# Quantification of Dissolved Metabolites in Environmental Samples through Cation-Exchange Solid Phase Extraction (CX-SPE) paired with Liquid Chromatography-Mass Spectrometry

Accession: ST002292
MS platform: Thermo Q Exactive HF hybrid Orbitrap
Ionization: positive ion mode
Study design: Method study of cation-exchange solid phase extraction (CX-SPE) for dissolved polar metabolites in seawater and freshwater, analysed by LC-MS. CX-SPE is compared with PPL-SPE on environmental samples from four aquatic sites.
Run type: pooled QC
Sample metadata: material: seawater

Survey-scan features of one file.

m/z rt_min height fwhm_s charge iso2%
214.321 0.07 1.8e5 3 - -
142.000 0.07 1.3e5 3 - -
97.040 0.09 2.1e5 6 - -
242.084 0.09 1.9e5 3 - -
70.041 0.09 1.9e5 4 - -
226.054 0.09 1.6e5 6 - -
184.043 0.09 1.5e5 3 - -
113.060 0.09 1.5e5 5 - -
213.856 0.09 1.2e5 3 - -
128.107 0.09 6.7e4 7 - -
143.107 0.09 4.6e4 3 - -
103.051 0.10 1.7e5 5 - -
227.289 0.10 9.3e4 5 - -
94.025 0.10 4.5e4 21 - -
67.042 0.12 2.2e5 4 - -
98.061 0.12 1.9e5 5 - -
102.055 0.12 1.7e5 7 - -
94.066 0.12 1.7e5 19 - -
163.098 0.12 1.4e5 6 - -
116.071 0.12 1.2e5 8 - -
144.138 0.12 8.7e4 7 - -
128.071 0.12 8.5e4 6 - -
114.055 0.12 8.1e4 6 - -
339.264 0.14 1.1e5 5 - -
284.197 0.14 1.0e5 10 - -
268.155 0.14 1.0e5 5 - -
75.995 0.14 6.0e4 22 - -
257.153 0.15 2.1e5 10 - -
396.395 0.15 1.4e5 6 1 -
460.270 0.15 8.9e4 12 - -
256.133 0.15 8.7e4 7 - -
252.138 0.15 3.4e4 12 - -
285.181 0.17 1.1e5 12 - -
221.017 0.17 2.5e4 11 - -
140.143 0.17 2.4e4 28 - -
352.260 0.17 2.3e4 12 - -
286.212 0.17 2.0e4 4 - -
94.019 0.17 1.9e4 12 - -
97.051 0.17 1.8e4 5 - -
441.271 0.18 1.9e5 55 1 -
138.969 0.18 1.0e5 31 - -
398.125 0.18 5.0e4 50 - -
312.276 0.18 4.5e4 82 - -
398.265 0.18 4.1e4 11 - -
371.229 0.18 2.7e4 13 - -
295.026 0.18 2.4e4 10 - -
313.143 0.18 1.9e4 14 - -
432.388 0.18 1.9e4 11 - -
101.079 0.20 3.0e4 52 - -
298.176 0.20 2.3e4 13 - -
60.067 0.22 3.5e4 8 - -
122.060 0.22 3.5e4 61 - -
316.175 0.22 2.7e4 38 - -
92.008 0.22 2.1e4 22 - -
124.039 0.23 3.3e4 10 - -
136.076 0.23 3.0e4 38 - -
94.046 0.23 2.5e4 31 - -
540.535 0.23 2.3e4 75 - -
156.102 0.23 2.3e4 39 - -
249.124 0.23 1.9e4 46 - -
394.234 0.23 1.7e4 11 - -
310.045 0.25 1.6e5 59 - -
136.971 0.25 1.1e5 27 - -
91.051 0.25 1.1e5 85 - -
282.030 0.25 7.9e4 80 - -
90.011 0.25 4.5e4 25 - -
107.071 0.25 3.4e4 61 - -
318.170 0.25 2.0e4 22 - -
297.192 0.25 1.8e4 11 - -
135.044 0.25 1.8e4 11 - -
62.982 0.27 1.3e5 86 - -
134.097 0.27 3.9e4 37 - -
353.078 0.27 2.8e4 15 - -
391.190 0.27 2.4e4 8 - -
89.060 0.27 2.0e4 38 - -
246.134 0.27 1.8e4 14 - -
89.108 0.28 6.7e4 74 - -
158.096 0.28 3.6e4 49 - -
78.956 0.28 2.7e4 75 - -
247.166 0.28 2.1e4 33 - -
128.954 0.30 2.1e5 77 - -
166.975 0.30 6.5e4 78 - -
449.338 0.30 2.9e4 77 - -
411.260 0.30 2.3e4 72 - -
140.986 0.30 1.9e4 45 - -
93.034 0.33 2.6e4 82 - -
115.076 0.33 1.9e4 29 - -
144.927 0.38 4.0e4 49 - -
506.040 0.38 3.0e4 66 - -
181.097 0.38 2.0e4 19 - -
167.118 0.38 1.7e4 8 - -
211.294 0.40 2.2e4 24 - -
220.169 0.40 2.2e4 5 - -
212.901 0.40 2.0e4 18 - -
88.113 0.41 1.1e5 111 - -
370.962 0.41 4.6e4 82 - -
234.185 0.41 2.3e4 67 - -
130.065 0.41 2.3e4 42 - -
245.079 0.41 2.2e4 28 - -
422.203 0.41 2.0e4 21 - -
331.201 0.41 1.9e4 13 - -
214.127 0.41 1.9e4 5 - -
261.121 0.41 1.8e4 8 - -
106.065 0.41 1.8e4 14 - -
149.014 0.41 1.7e4 13 - -
179.064 0.43 2.7e4 48 - -
145.076 0.43 1.9e4 45 - -
409.104 0.43 1.9e4 10 - -
164.118 0.43 1.8e4 28 - -
80.948 0.45 5.8e4 81 - -
82.049 0.45 1.8e4 6 - -
119.090 0.45 1.7e4 14 - -
105.045 0.46 1.3e5 13 - -
135.102 0.46 2.6e4 74 - -
152.071 0.46 2.2e4 5 - -
150.091 0.46 2.2e4 17 - -
226.211 0.46 2.0e4 20 - -
294.033 0.48 3.6e4 76 - -
318.300 0.48 2.3e4 71 - -
578.274 0.48 2.1e4 62 - -
144.102 0.48 1.9e4 55 - -
61.048 0.48 1.9e4 70 - -
212.033 0.49 1.1e5 80 - -
106.053 0.49 8.6e4 438 - -
230.118 0.49 1.8e4 13 - -
313.996 0.51 5.1e4 83 - -
164.007 0.51 3.3e4 81 - -
399.972 0.51 2.8e4 71 - -
314.179 0.51 2.0e4 26 - -
493.327 0.51 1.9e4 7 - -
335.978 0.51 1.9e4 45 - -
695.145 0.51 1.7e4 5 - -
214.127 0.52 2.3e4 9 - -
251.055 0.56 2.1e4 56 - -
88.059 0.56 2.1e4 52 - -
149.060 0.56 1.7e4 20 - -
105.045 0.57 1.3e5 8 - -
103.087 0.59 1.5e5 4 - -
143.118 0.60 1.9e4 7 - -
294.952 0.62 6.3e4 84 - -
398.994 0.62 1.9e4 10 - -
162.103 0.63 3.1e4 88 - -
236.082 0.63 2.7e4 77 - -
505.121 0.63 2.3e4 60 - -
421.233 0.63 1.7e4 11 - -
229.199 0.65 2.7e4 77 - -
406.056 0.65 2.4e4 65 - -
438.179 0.65 2.3e4 76 - -
416.215 0.65 2.2e4 28 - -
399.347 0.65 2.1e4 64 - -
82.945 0.65 2.1e4 75 - -
257.151 0.67 7.0e4 18 - -
503.124 0.67 5.4e4 63 - -
256.059 0.67 5.2e4 83 - -
407.050 0.67 3.5e4 84 - -
536.165 0.67 2.7e4 29 - -
252.049 0.67 2.0e4 36 - -
218.211 0.67 2.0e4 63 - -
150.128 0.67 1.8e4 11 - -
126.086 0.68 3.3e4 78 - -
106.066 0.68 1.8e4 9 - -
193.159 0.72 1.9e4 33 - -
292.014 0.73 5.7e4 80 - -
220.170 0.73 1.9e4 15 - -
105.045 0.75 1.2e5 8 - -
401.248 0.75 3.7e4 86 - -
302.305 0.75 3.5e4 82 - -
227.139 0.75 2.5e4 77 - -
179.035 0.75 2.3e4 11 - -
216.124 0.75 1.9e4 9 - -
329.280 0.76 3.6e4 81 - -
181.097 0.76 2.4e4 47 - -
214.127 0.76 2.2e4 9 - -
226.122 0.76 1.9e4 29 - -
210.185 0.78 1.8e4 28 - -
127.050 0.78 1.7e4 22 - -
60.045 0.79 2.1e5 41 - -
103.087 0.79 1.9e5 4 - -
493.327 0.79 1.8e4 43 - -
397.166 0.79 1.8e4 12 - -
722.510 0.81 3.7e4 59 - -
412.390 0.81 3.1e4 81 - -
178.986 0.81 2.1e4 61 - -
228.215 0.81 1.7e4 68 - -
240.142 0.83 2.5e4 71 - -
381.109 0.83 2.2e4 17 - -
152.107 0.83 1.7e4 13 - -
126.077 0.84 3.7e4 18 - -
135.032 0.84 1.8e4 20 - -
371.092 0.86 3.4e4 80 - -
484.058 0.86 3.0e4 82 - -
217.107 0.86 1.9e4 47 - -
590.064 0.88 7.0e4 25 - -
150.113 0.88 2.3e4 73 - -
717.127 0.88 1.7e4 19 - -
145.985 0.88 1.7e4 11 - -
410.184 0.89 2.2e4 62 - -
141.113 0.89 1.7e4 32 - -
420.121 0.91 7.1e4 77 - -
680.480 0.91 2.6e4 75 - -
251.985 0.91 2.0e4 66 - -
155.087 0.91 1.9e4 42 - -
355.935 0.92 4.6e4 79 - -
410.374 0.92 1.8e4 22 - -
354.337 0.92 1.8e4 11 - -
316.321 0.92 1.8e4 13 - -
409.105 0.92 1.7e4 12 - -
140.118 0.92 1.7e4 21 - -
137.082 0.94 2.5e4 17 - -
467.147 0.94 2.4e4 67 - -
156.102 0.94 2.1e4 17 - -
226.211 0.94 2.1e4 27 - -
164.093 0.94 1.9e4 41 - -
177.113 0.94 1.8e4 33 - -
166.086 0.94 1.8e4 58 - -
344.228 0.94 1.8e4 14 - -
88.022 0.94 1.8e4 13 - -
131.082 0.94 1.7e4 12 - -
105.045 0.95 1.3e5 14 - -
445.383 0.95 4.5e4 83 - -
210.113 0.95 2.4e4 81 - -
141.066 0.97 2.0e4 19 - -
220.133 0.99 2.8e4 55 - -
212.164 0.99 1.7e4 56 - -
115.051 0.99 1.7e4 26 - -
461.139 1.00 1.9e4 29 - -
100.040 1.00 1.8e4 21 - -
75.995 1.00 1.8e4 10 - -
439.211 1.00 1.7e4 8 - -
126.077 1.02 3.6e4 5 - -
388.197 1.02 2.1e4 13 - -
473.958 1.02 1.7e4 14 - -
227.234 1.03 1.8e4 7 - -
181.109 1.08 2.2e4 18 - -
215.103 1.08 2.0e4 21 - -
229.118 1.10 2.2e4 73 - -
396.169 1.11 2.8e4 55 - -
208.170 1.11 2.6e4 80 - -
180.113 1.13 2.3e4 72 - -
94.046 1.14 2.1e4 40 - -
319.055 1.16 2.0e4 16 - -
398.994 1.16 1.8e4 20 - -
717.127 1.17 1.9e4 15 - -
246.134 1.17 1.8e4 19 - -
656.253 1.19 3.4e4 38 - -
145.076 1.19 1.8e4 14 - -
169.097 1.19 1.7e4 13 - -
275.277 1.21 3.3e4 83 - -
421.048 1.21 2.1e4 23 - -
241.003 1.21 1.8e4 24 - -
191.129 1.21 1.7e4 12 - -
249.124 1.21 1.7e4 15 - -
411.989 1.22 1.7e5 78 - -
429.016 1.22 1.6e5 71 - -
292.036 1.22 9.0e4 88 - -
431.014 1.22 8.1e4 71 - -
456.027 1.22 7.6e4 78 - -
413.988 1.22 7.4e4 72 - -
339.621 1.22 5.1e4 69 - -
397.974 1.22 4.9e4 82 - -
246.243 1.22 4.8e4 91 - -
475.297 1.22 3.1e4 75 - -
369.101 1.22 2.3e4 13 - -
245.079 1.22 2.2e4 43 - -
209.013 1.22 2.1e4 22 - -
195.113 1.22 1.9e4 45 - -
708.512 1.22 1.8e4 9 - -
310.310 1.22 1.8e4 21 - -
193.159 1.22 1.8e4 14 - -
369.135 1.22 1.7e4 18 - -
121.076 1.22 1.7e4 49 - -
444.380 1.24 1.5e5 85 - -
678.997 1.24 3.2e4 50 - -
447.160 1.24 3.1e4 22 - -
161.096 1.24 2.5e4 80 - -
354.051 1.24 2.4e4 29 - -
154.086 1.24 2.4e4 75 - -
170.118 1.24 2.2e4 74 - -
89.060 1.24 2.0e4 34 - -
175.098 1.25 2.9e4 76 - -
244.264 1.25 2.8e4 79 - -
120.066 1.25 2.6e4 69 - -
243.149 1.25 2.5e4 73 - -
139.098 1.25 2.5e4 24 - -
211.293 1.25 2.5e4 15 - -
158.081 1.25 2.0e4 49 - -
113.046 1.25 1.8e4 15 - -
179.035 1.25 1.7e4 6 - -
95.050 1.27 2.2e4 24 - -
214.099 1.29 1.9e5 70 - -
446.168 1.29 5.8e4 96 - -
226.122 1.29 2.5e4 6 - -
227.223 1.29 1.7e4 9 - -
505.221 1.30 4.0e4 106 - -
458.025 1.30 3.8e4 54 - -
252.049 1.30 2.4e4 30 - -
314.179 1.30 2.2e4 10 - -
371.327 1.30 1.7e4 9 - -
353.936 1.32 9.3e4 81 - -
162.009 1.32 6.7e4 85 - -
453.148 1.32 2.8e4 6 - -
231.134 1.33 4.6e4 85 - -
315.301 1.33 2.6e4 77 - -
372.961 1.35 2.4e4 59 - -
663.454 1.35 2.3e4 72 - -
440.153 1.38 1.7e5 9 1 -
628.195 1.38 5.6e4 8 1 -
554.176 1.38 5.4e4 7 1 -
120.056 1.38 4.3e4 13 - -
480.158 1.38 3.2e4 5 - -
776.231 1.38 2.6e4 5 - -
405.115 1.38 2.3e4 5 - -
73.085 1.38 2.1e4 13 - -
704.211 1.38 2.1e4 4 - -
412.121 1.38 2.0e4 4 - -
112.062 1.40 8.5e4 13 - -
96.056 1.40 6.9e4 13 - -
432.118 1.40 5.2e4 7 - -
702.214 1.40 4.2e4 8 - -
85.051 1.40 3.2e4 5 - -
144.081 1.40 3.2e4 13 - -
106.065 1.40 3.1e4 10 - -
393.116 1.40 2.8e4 6 - -
97.051 1.40 2.7e4 5 - -
137.082 1.40 1.9e4 12 - -
386.153 1.41 1.5e5 7 1 -
247.133 1.41 7.9e4 7 - -
251.991 1.41 6.0e4 85 - -
356.132 1.41 6.0e4 9 - -
308.128 1.41 5.5e4 7 - -
126.078 1.41 3.9e4 35 - -
148.112 1.41 3.6e4 32 - -
297.082 1.41 3.4e4 7 - -
371.103 1.41 3.3e4 6 - -
258.243 1.41 2.0e4 6 - -
341.186 1.43 1.3e5 8 1 -
223.064 1.43 4.2e4 7 - -
342.116 1.43 3.7e4 9 - -
295.133 1.43 3.6e4 11 - -
356.222 1.43 3.2e4 8 - -
389.112 1.43 3.0e4 4 - -
342.206 1.43 2.7e4 6 - -
536.165 1.43 2.7e4 18 - -
234.185 1.43 2.0e4 7 - -
159.030 1.43 1.9e4 23 - -
233.117 1.45 8.1e4 22 - -
393.286 1.45 6.0e4 11 - -
422.142 1.45 4.7e4 9 - -
326.085 1.45 2.9e4 6 - -
306.117 1.45 2.5e4 4 - -
137.071 1.45 2.2e4 38 - -
350.082 1.45 2.0e4 5 - -
292.100 1.46 1.1e5 7 - -
341.218 1.46 7.6e4 7 - -
305.115 1.46 7.0e4 8 - -
364.196 1.46 2.7e4 5 - -
179.118 1.46 2.3e4 80 - -
164.107 1.46 2.3e4 75 - -
256.264 1.46 2.0e4 41 - -
300.217 1.48 1.4e5 7 - -
227.102 1.48 1.3e5 7 - -
281.117 1.48 9.5e4 10 - -
263.107 1.48 6.0e4 8 - -
313.212 1.48 5.9e4 4 - -
312.159 1.48 5.5e4 12 - -
328.223 1.48 5.5e4 7 - -
314.085 1.48 5.1e4 8 - -
283.165 1.48 4.9e4 9 - -
344.186 1.48 3.0e4 14 - -
297.148 1.48 3.0e4 5 - -
364.211 1.48 3.0e4 10 - -
256.133 1.48 2.3e4 10 - -
300.159 1.49 1.8e5 7 - -
608.102 1.49 1.6e5 5 - -
272.185 1.49 1.5e5 8 - -
460.270 1.49 1.3e5 11 1 -
219.101 1.49 1.1e5 7 - -
277.083 1.49 1.1e5 7 - -
666.156 1.49 6.7e4 7 - -
416.175 1.49 6.1e4 5 - -
273.148 1.49 4.9e4 18 - -
326.175 1.49 4.3e4 7 - -
356.187 1.49 4.2e4 10 - -
297.112 1.49 4.1e4 8 - -
313.155 1.49 3.7e4 4 - -
279.102 1.49 3.3e4 6 - -
285.148 1.49 3.2e4 11 - -
330.206 1.49 3.0e4 8 - -
360.181 1.49 2.9e4 12 - -
346.201 1.49 2.8e4 10 - -
376.260 1.49 2.7e4 8 - -
121.029 1.49 2.7e4 5 - -
322.165 1.49 2.5e4 9 - -
432.238 1.51 1.9e5 13 1 -
289.143 1.51 4.8e4 11 - -
308.186 1.51 4.7e4 23 - -
342.171 1.51 4.3e4 8 - -
243.138 1.51 4.1e4 9 - -
362.170 1.51 3.9e4 4 - -
301.143 1.51 3.7e4 13 - -
